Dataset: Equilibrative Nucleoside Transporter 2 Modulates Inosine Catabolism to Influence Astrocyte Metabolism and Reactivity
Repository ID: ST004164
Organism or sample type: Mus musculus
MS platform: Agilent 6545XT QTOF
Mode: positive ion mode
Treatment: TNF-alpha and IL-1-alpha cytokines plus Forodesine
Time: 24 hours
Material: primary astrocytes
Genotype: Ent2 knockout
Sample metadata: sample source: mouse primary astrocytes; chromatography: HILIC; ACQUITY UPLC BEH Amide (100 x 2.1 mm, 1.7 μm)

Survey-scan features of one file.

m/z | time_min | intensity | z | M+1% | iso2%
94.065 | 10.61 | 2.4e2 | - | - | -
235.060 | 10.63 | 5.0e2 | - | - | -
337.141 | 10.64 | 2.8e2 | - | - | -
156.961 | 10.65 | 5.3e2 | - | - | -
195.138 | 10.65 | 2.8e2 | - | - | -
200.094 | 10.67 | 4.6e2 | - | - | -
125.071 | 10.67 | 3.1e2 | - | - | -
137.097 | 10.68 | 3.9e2 | - | - | -
111.044 | 10.69 | 3.3e2 | - | - | -
223.045 | 10.71 | 3.7e2 | - | - | -
447.344 | 10.71 | 3.1e2 | - | - | -
139.075 | 10.75 | 4.5e2 | - | - | -
182.081 | 10.75 | 4.1e2 | - | - | -
55.054 | 10.75 | 3.8e2 | - | - | -
160.901 | 10.76 | 3.4e2 | - | - | -
198.196 | 10.76 | 2.7e2 | - | - | -
130.159 | 10.78 | 3.9e2 | - | - | -
152.070 | 10.78 | 3.3e2 | - | - | -
85.065 | 10.79 | 3.2e2 | - | - | -
100.075 | 10.79 | 3.0e2 | - | - | -
184.073 | 10.79 | 2.6e2 | - | - | -
223.045 | 10.82 | 3.3e2 | - | - | -
183.101 | 10.82 | 2.7e2 | - | - | -
159.168 | 10.84 | 3.8e2 | - | - | -
165.054 | 10.84 | 2.9e2 | - | - | -
112.076 | 10.85 | 2.9e2 | - | - | -
359.123 | 10.90 | 6.3e2 | - | - | -
425.362 | 10.91 | 2.5e2 | - | - | -
110.096 | 10.92 | 3.8e2 | - | - | -
123.116 | 10.92 | 2.9e2 | - | - | -
202.105 | 10.93 | 2.9e2 | - | - | -
184.073 | 10.93 | 2.5e2 | - | - | -
203.222 | 10.95 | 2.9e2 | - | - | -
155.108 | 10.95 | 2.9e2 | - | - | -
84.045 | 10.96 | 4.3e2 | - | - | -
116.071 | 10.96 | 2.7e2 | - | - | -
251.982 | 10.98 | 2.8e2 | - | - | -
430.160 | 11.00 | 2.5e2 | - | - | -
182.081 | 11.01 | 2.9e2 | - | - | -
112.076 | 11.02 | 3.3e2 | - | - | -
223.045 | 11.02 | 3.2e2 | - | - | -
129.102 | 11.02 | 3.0e2 | - | - | -
111.044 | 11.03 | 2.7e2 | - | - | -
107.086 | 11.06 | 3.3e2 | - | - | -
152.070 | 11.06 | 2.6e2 | - | - | -
96.081 | 11.07 | 3.3e2 | - | - | -
55.054 | 11.08 | 4.2e2 | - | - | -
166.086 | 11.09 | 2.3e2 | - | - | -
337.141 | 11.10 | 3.4e2 | - | - | -
160.901 | 11.11 | 3.7e2 | - | - | -
124.076 | 11.11 | 3.3e2 | - | - | -
100.076 | 11.13 | 3.6e2 | - | - | -
110.096 | 11.14 | 4.2e2 | - | - | -
229.202 | 11.15 | 2.5e2 | - | - | -
136.062 | 11.17 | 2.9e2 | - | - | -
447.343 | 11.17 | 2.6e2 | - | - | -
122.096 | 11.22 | 3.6e2 | - | - | -
55.054 | 11.22 | 3.5e2 | - | - | -
216.227 | 11.25 | 3.5e2 | - | - | -
223.044 | 11.25 | 3.0e2 | - | - | -
229.202 | 11.25 | 3.4e2 | - | - | -
203.222 | 11.25 | 3.3e2 | - | - | -
160.901 | 11.27 | 3.4e2 | - | - | -
182.081 | 11.28 | 2.9e2 | - | - | -
186.113 | 11.28 | 2.6e2 | - | - | -
111.044 | 11.31 | 4.0e2 | - | - | -
96.080 | 11.33 | 3.7e2 | - | - | -
116.071 | 11.34 | 3.3e2 | - | - | -
104.071 | 11.35 | 1.3e3 | - | - | -
421.328 | 11.35 | 6.6e2 | - | - | -
202.105 | 11.35 | 3.7e2 | - | - | -
110.097 | 11.35 | 3.3e2 | - | - | -
149.024 | 11.40 | 8.1e2 | - | - | -
447.344 | 11.40 | 5.9e2 | - | - | -
124.077 | 11.40 | 4.0e2 | - | - | -
195.138 | 11.40 | 3.4e2 | - | - | -
399.346 | 11.40 | 6.5e2 | - | - | -
107.086 | 11.40 | 3.9e2 | - | - | -
141.091 | 11.40 | 3.0e2 | - | - | -
100.076 | 11.41 | 5.4e2 | - | - | -
55.054 | 11.41 | 4.2e2 | - | - | -
128.070 | 11.42 | 4.3e2 | - | - | -
98.975 | 11.42 | 3.9e2 | - | - | -
437.097 | 11.44 | 1.4e3 | - | - | -
425.362 | 11.45 | 5.4e2 | - | - | -
157.169 | 11.45 | 2.7e2 | - | - | -
449.358 | 11.45 | 4.2e2 | - | - | -
438.100 | 11.49 | 4.3e2 | - | - | -
183.101 | 11.49 | 3.3e2 | - | - | -
123.055 | 11.50 | 2.7e2 | - | - | -
129.101 | 11.55 | 3.7e2 | - | - | -
391.284 | 11.55 | 3.5e2 | - | - | -
100.076 | 11.55 | 3.2e2 | - | - | -
109.064 | 11.56 | 6.4e2 | - | - | -
82.065 | 11.57 | 3.6e2 | - | - | -
136.062 | 11.60 | 3.9e2 | - | - | -
112.076 | 11.61 | 3.2e2 | - | - | -
123.117 | 11.62 | 3.4e2 | - | - | -
159.168 | 11.62 | 3.1e2 | - | - | -
111.044 | 11.62 | 2.9e2 | - | - | -
123.055 | 11.62 | 2.8e2 | - | - | -
244.931 | 11.63 | 3.0e2 | - | - | -
119.087 | 11.65 | 4.3e2 | - | - | -
183.102 | 11.65 | 3.2e2 | - | - | -
107.086 | 11.67 | 3.8e2 | - | - | -
382.876 | 11.67 | 3.6e2 | - | - | -
153.138 | 11.67 | 3.5e2 | - | - | -
237.193 | 11.67 | 3.2e2 | - | - | -
114.092 | 11.68 | 2.8e2 | - | - | -
110.096 | 11.69 | 2.6e2 | - | - | -
619.181 | 11.70 | 4.0e2 | - | - | -
96.081 | 11.70 | 3.3e2 | - | - | -
212.094 | 11.70 | 2.6e2 | - | - | -
663.451 | 11.70 | 4.3e2 | - | - | -
141.091 | 11.70 | 3.0e2 | - | - | -
119.086 | 11.72 | 4.1e2 | - | - | -
413.264 | 11.73 | 4.3e2 | - | - | -
680.478 | 11.74 | 4.1e2 | - | - | -
436.112 | 11.75 | 5.1e2 | - | - | -
111.044 | 11.75 | 4.2e2 | - | - | -
105.954 | 11.76 | 3.9e2 | - | - | -
112.076 | 11.78 | 3.6e2 | - | - | -
304.898 | 11.79 | 7.5e2 | - | - | -
169.133 | 11.79 | 3.5e2 | - | - | -
85.065 | 11.80 | 3.9e2 | - | - | -
100.076 | 11.81 | 3.5e2 | - | - | -
155.107 | 11.82 | 3.1e2 | - | - | -
83.050 | 11.83 | 4.6e2 | - | - | -
132.076 | 11.83 | 3.1e2 | - | - | -
129.102 | 11.84 | 4.1e2 | - | - | -
136.062 | 11.84 | 3.2e2 | - | - | -
195.123 | 11.84 | 3.1e2 | - | - | -
320.873 | 11.86 | 3.9e2 | - | - | -
237.194 | 11.87 | 3.0e2 | - | - | -
152.070 | 11.92 | 3.0e2 | - | - | -
760.217 | 11.93 | 2.9e2 | - | - | -
112.076 | 11.95 | 3.2e2 | - | - | -
153.138 | 11.95 | 3.0e2 | - | - | -
759.220 | 11.96 | 3.3e2 | - | - | -
193.121 | 11.96 | 2.9e2 | - | - | -
84.045 | 11.98 | 4.8e2 | - | - | -
758.219 | 11.99 | 4.9e2 | - | - | -
129.102 | 12.00 | 3.4e2 | - | - | -
96.080 | 12.00 | 3.4e2 | - | - | -
85.065 | 12.00 | 3.3e2 | - | - | -
123.055 | 12.01 | 4.3e2 | - | - | -
139.051 | 12.02 | 6.9e2 | - | - | -
122.096 | 12.02 | 4.2e2 | - | - | -
79.054 | 12.03 | 5.3e2 | - | - | -
157.169 | 12.03 | 4.0e2 | - | - | -
125.096 | 12.03 | 3.3e2 | - | - | -
98.975 | 12.05 | 3.5e2 | - | - | -
250.891 | 12.05 | 3.1e2 | - | - | -
128.070 | 12.08 | 3.2e2 | - | - | -
181.124 | 12.09 | 3.2e2 | - | - | -
124.076 | 12.11 | 4.6e2 | - | - | -
438.100 | 12.12 | 3.1e2 | - | - | -
155.107 | 12.13 | 4.1e2 | - | - | -
157.086 | 12.13 | 3.6e2 | - | - | -
125.060 | 12.13 | 3.6e2 | - | - | -
85.065 | 12.15 | 4.2e2 | - | - | -
74.096 | 12.15 | 3.6e2 | - | - | -
320.873 | 12.16 | 4.2e2 | - | - | -
112.076 | 12.16 | 2.9e2 | - | - | -
83.085 | 12.16 | 2.8e2 | - | - | -
108.044 | 12.17 | 4.8e2 | - | - | -
109.064 | 12.20 | 6.2e2 | - | - | -
179.106 | 12.20 | 3.0e2 | - | - | -
157.169 | 12.21 | 2.9e2 | - | - | -
128.070 | 12.23 | 3.2e2 | - | - | -
152.070 | 12.25 | 3.2e2 | - | - | -
449.358 | 12.30 | 3.6e2 | - | - | -
139.094 | 12.30 | 3.3e2 | - | - | -
157.169 | 12.30 | 3.0e2 | - | - | -
71.086 | 12.30 | 2.5e2 | - | - | -
181.123 | 12.31 | 4.5e2 | - | - | -
85.065 | 12.32 | 3.3e2 | - | - | -
239.127 | 12.32 | 2.3e2 | - | - | -
211.133 | 12.33 | 3.9e2 | - | - | -
74.096 | 12.33 | 3.2e2 | - | - | -
169.132 | 12.33 | 2.7e2 | - | - | -
135.081 | 12.35 | 2.8e2 | - | - | -
109.064 | 12.36 | 5.4e2 | - | - | -
250.987 | 12.37 | 5.9e2 | - | - | -
82.065 | 12.39 | 2.8e2 | - | - | -
125.096 | 12.39 | 3.7e2 | - | - | -
202.105 | 12.41 | 5.7e2 | - | - | -
165.091 | 12.41 | 4.0e2 | - | - | -
55.054 | 12.41 | 3.9e2 | - | - | -
84.045 | 12.41 | 2.9e2 | - | - | -
83.085 | 12.42 | 3.4e2 | - | - | -
185.117 | 12.42 | 2.6e2 | - | - | -
153.138 | 12.43 | 3.3e2 | - | - | -
228.226 | 12.43 | 3.2e2 | - | - | -
141.091 | 12.44 | 5.3e2 | - | - | -
124.077 | 12.44 | 5.0e2 | - | - | -
156.138 | 12.44 | 1.0e3 | - | - | -
619.181 | 12.44 | 2.8e2 | - | - | -
391.284 | 12.46 | 4.5e2 | - | - | -
165.091 | 12.47 | 2.7e2 | - | - | -
